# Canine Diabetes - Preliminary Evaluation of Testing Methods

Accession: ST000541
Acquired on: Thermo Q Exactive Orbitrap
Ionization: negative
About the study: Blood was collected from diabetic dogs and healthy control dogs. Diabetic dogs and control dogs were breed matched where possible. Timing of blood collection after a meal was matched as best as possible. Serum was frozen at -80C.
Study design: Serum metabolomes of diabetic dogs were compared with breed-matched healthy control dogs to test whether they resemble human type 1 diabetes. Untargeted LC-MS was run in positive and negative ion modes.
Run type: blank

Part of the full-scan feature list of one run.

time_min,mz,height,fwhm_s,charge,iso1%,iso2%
12.17,150.9414,7.9e4,90,-,-,-
12.17,377.1579,4.2e4,2,1,21,-
12.17,92.9276,8.5e4,104,-,-,-
12.17,355.1761,2.6e4,2,-,-,-
12.19,93.0074,9.8e4,5,-,-,-
12.20,243.1962,4.6e4,2,1,20,-
12.20,500.2783,2.0e4,5,-,-,-
12.22,307.1550,2.6e4,3,1,23,-
12.24,84.9507,1.2e5,65,-,-,-
12.24,93.0074,9.3e4,4,-,-,-
12.24,90.9332,5.3e4,10,-,-,-
12.25,435.2960,2.7e4,2,1,27,-
12.26,91.0296,4.7e4,50,-,-,-
12.27,215.1650,2.3e4,3,-,-,-
12.27,124.0516,1.9e4,2,-,-,-
12.27,287.2225,3.8e4,2,1,21,-
12.28,99.9254,3.0e4,8,-,-,-
12.30,345.1476,2.1e4,3,1,17,-
12.31,92.0249,1.2e5,19,-,-,-
12.31,93.0074,9.8e4,1,-,-,-
12.31,99.9254,3.7e4,2,-,-,-
12.31,355.1761,2.1e4,2,-,-,-
12.32,343.2123,3.7e4,2,1,21,-
12.32,136.8946,7.9e4,79,-,-,-
12.33,209.1545,2.5e4,3,-,-,-
12.33,425.2675,5.3e4,2,1,24,32
12.33,121.9441,5.6e4,147,-,-,-
12.34,307.1548,1.9e4,3,-,-,-
12.35,93.0074,9.9e4,3,-,-,-
12.37,92.0249,1.1e5,2,-,-,-
12.41,287.2226,4.1e4,2,1,18,-
12.42,277.1805,5.6e4,2,1,19,-
12.42,94.9247,4.3e4,16,-,-,-
12.42,90.9802,3.9e4,35,-,-,-
12.45,89.0240,1.3e5,40,-,-,-
12.47,217.8651,1.9e4,40,-,-,-
12.48,271.1914,5.5e4,2,-,-,-
12.49,368.9761,3.2e4,9,-,-,-
12.49,88.9877,3.2e4,3,-,-,-
12.49,227.1651,1.9e4,7,-,-,-
